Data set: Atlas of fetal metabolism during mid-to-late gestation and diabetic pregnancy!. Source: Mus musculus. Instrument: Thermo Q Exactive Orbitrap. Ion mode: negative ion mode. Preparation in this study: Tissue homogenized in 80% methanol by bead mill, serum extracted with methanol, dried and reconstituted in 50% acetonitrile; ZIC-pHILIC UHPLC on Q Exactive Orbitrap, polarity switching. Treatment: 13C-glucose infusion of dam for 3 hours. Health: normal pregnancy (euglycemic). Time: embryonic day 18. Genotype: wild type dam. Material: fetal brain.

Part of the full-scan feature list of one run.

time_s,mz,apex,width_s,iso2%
541,694.9166,5.5e4,18,-
541,298.8594,5.0e4,15,-
541,428.9992,5.0e4,12,-
541,379.0664,4.6e4,12,-
541,232.9779,4.6e4,51,-
541,596.9404,4.4e4,12,-
541,325.1824,4.4e4,28,-
541,431.0336,4.4e4,12,-
541,445.0164,4.4e4,12,-
541,302.9683,4.4e4,12,-
541,463.1113,4.1e4,12,-
541,357.9337,3.0e4,22,-
544,609.0617,1.6e5,15,-
544,320.9789,1.3e5,18,-
544,336.8691,1.2e5,15,-
544,261.0365,1.2e5,18,-
544,264.0378,1.2e5,25,-
544,178.9385,1.1e5,18,-
544,455.9223,1.1e5,25,-
544,179.0649,1.1e5,18,-
544,523.9954,1.1e5,22,-
544,335.0996,9.7e4,25,-
544,196.8930,9.4e4,25,-
544,225.0599,8.4e4,22,-
544,133.0265,8.3e4,25,-
544,179.0769,7.5e4,12,-
544,139.0051,7.2e4,28,-
544,105.0175,7.1e4,28,-
544,175.9448,6.1e4,22,-
544,225.9831,5.8e4,15,-
544,219.0344,5.7e4,31,-
544,311.1669,5.6e4,28,-
544,182.8958,5.6e4,28,-
544,179.0419,5.4e4,15,-
544,531.9159,5.3e4,22,-
544,336.9980,5.2e4,22,-
544,176.9083,5.1e4,12,-
544,234.9120,4.5e4,25,-
544,280.0116,4.2e4,25,-
544,396.0802,4.2e4,22,-
544,176.9596,3.8e4,12,-
544,273.0002,3.7e4,18,-
547,352.8880,1.6e5,22,-
547,361.0109,1.5e5,15,-
547,135.9432,1.5e5,28,-
547,272.9225,1.2e5,18,-
547,134.0104,1.2e5,19,-
547,133.9983,1.2e5,18,-
547,294.9260,1.2e5,18,-
547,543.0262,1.1e5,15,-
547,398.9532,1.1e5,18,-
547,96.9422,1.1e5,15,-
547,479.0757,1.0e5,16,-
547,314.8783,1.0e5,22,-
547,362.0138,9.6e4,18,-
547,239.0756,9.4e4,18,-
547,255.9112,9.0e4,22,-
547,135.0015,8.6e4,18,-
547,252.9228,8.5e4,28,-
547,318.9870,8.3e4,22,-
547,133.9740,8.2e4,16,-
547,182.9545,7.7e4,59,-
547,125.0226,7.7e4,25,-
547,362.9943,7.6e4,25,-
547,416.9637,7.5e4,22,-
547,96.9927,7.4e4,18,-
547,565.0085,7.2e4,9,-
547,132.9900,7.2e4,12,-
547,135.0104,7.1e4,57,-
547,300.9766,7.0e4,18,-
547,141.0175,6.9e4,22,-
547,137.9386,6.7e4,22,-
547,206.0651,6.7e4,18,-
547,133.0004,6.5e4,19,-
547,268.9818,6.3e4,15,-
547,96.9635,6.3e4,31,-
547,256.9086,6.2e4,18,-
547,382.9935,5.9e4,12,-
547,276.9077,5.6e4,12,-
547,72.9914,5.4e4,19,-
547,375.0078,5.3e4,12,-
547,318.8588,5.2e4,18,-
547,134.0091,5.0e4,22,-
547,235.0120,4.7e4,31,-
547,228.0472,4.6e4,22,-
547,641.0031,4.2e4,12,-
547,256.9160,4.1e4,16,-
547,738.9801,3.9e4,12,-
547,219.0471,3.6e4,25,-
547,279.5647,3.5e4,12,-
547,119.0153,3.4e4,19,-
547,143.0331,3.4e4,38,-
547,96.9546,3.3e4,18,-
551,118.0119,1.8e5,19,-
551,276.0234,1.7e5,16,-
551,179.0798,1.7e5,22,-
551,396.9893,1.5e5,28,-
551,201.0362,1.5e5,31,-
551,194.9734,1.2e5,22,-
551,238.9754,1.2e5,19,-
551,179.1171,1.1e5,22,-
551,96.9787,1.1e5,25,-
551,439.0829,7.6e4,25,-
551,198.9160,7.2e4,35,-
551,179.0706,7.2e4,22,-
551,406.0317,6.7e4,28,-
551,72.0155,6.6e4,19,-
551,418.9711,5.6e4,22,-
551,277.0794,5.6e4,18,-
551,96.9612,5.5e4,22,-
551,177.0388,5.4e4,44,-
551,414.8434,5.4e4,16,-
551,179.0686,5.3e4,22,-
551,245.0262,4.9e4,22,-
551,432.8538,4.8e4,16,-
551,192.0495,4.1e4,12,-
551,519.0488,3.8e4,12,-
551,412.8670,3.7e4,22,-
551,532.8386,3.6e4,19,-
551,330.8774,3.5e4,19,-
551,232.9009,3.4e4,22,-
554,171.9989,2.0e5,16,-
554,394.0650,1.8e5,28,-
554,96.9584,1.6e5,19,-
554,266.9661,1.5e5,19,-
554,392.0243,1.2e5,13,-
554,349.0196,1.1e5,25,-
554,132.9974,9.3e4,19,-
554,295.0513,9.0e4,16,-
554,336.8854,8.7e4,28,-
554,132.9913,8.6e4,16,-
554,316.9522,8.5e4,22,-
554,135.0352,8.4e4,16,-
554,484.9835,7.4e4,16,-
554,231.9929,7.1e4,22,-
554,393.0276,6.3e4,13,-
554,232.9963,5.8e4,25,-
554,287.0271,4.8e4,13,-
554,504.0084,4.4e4,25,-
554,512.8191,3.9e4,19,-
554,476.9553,3.6e4,22,-
554,510.8561,3.4e4,19,-
554,134.0006,3.3e4,16,-
554,394.8439,2.9e4,16,-
557,417.0181,1.3e5,13,-
557,135.0375,7.3e4,25,-
557,322.0516,5.7e4,13,-
557,350.0229,4.6e4,22,-
557,402.9660,3.6e4,19,-
557,428.0132,3.2e4,16,-
557,121.0389,3.0e4,95,-
560,377.0105,1.4e5,16,-
560,411.9929,1.1e5,19,-
560,535.0335,1.1e5,19,-
560,242.0324,6.5e4,19,-
560,434.8616,6.3e4,25,-
560,497.0518,4.9e4,16,-
560,379.0163,4.4e4,19,-
560,390.9523,4.2e4,19,-
560,380.0203,4.1e4,16,-
560,320.9949,3.3e4,16,-
560,323.0552,3.1e4,16,-
560,426.9113,2.3e4,13,-
563,415.0341,1.9e5,19,-
563,423.0198,1.5e5,13,-
563,289.1137,1.3e5,16,-
563,135.0330,6.2e4,44,-
563,290.1173,6.1e4,13,-
563,346.9457,6.0e4,29,-
563,283.0218,5.7e4,16,-
563,135.0696,4.5e4,41,-
563,207.0232,4.4e4,16,-
563,422.0233,4.0e4,13,-
563,291.1206,3.3e4,16,-
567,282.0187,1.7e5,16,-
567,283.5237,5.4e4,23,-
567,328.9351,5.0e4,19,-
567,685.0030,4.8e4,13,-
567,326.9715,4.2e4,13,-
567,523.0541,4.2e4,13,-
567,228.9949,3.3e4,13,-
567,96.9426,2.3e4,26,-
567,153.9962,1.7e4,13,-
570,293.9675,1.1e5,23,-
570,665.2110,8.2e4,26,-
570,178.9016,4.5e4,71,-
570,79.9553,4.0e4,22,-
570,126.0013,3.8e4,19,-
570,285.0288,3.5e4,16,-
570,294.0134,2.4e4,13,-
570,364.9558,2.1e4,19,-
570,135.0462,2.1e4,26,-
570,161.9919,1.5e4,13,-
573,338.9866,1.4e5,22,-
573,449.0310,8.5e4,16,-
573,723.9070,6.9e4,23,-
573,536.0657,6.8e4,20,-
573,460.0245,3.3e4,20,-
573,641.9085,3.0e4,23,-
573,701.9383,2.7e4,13,-
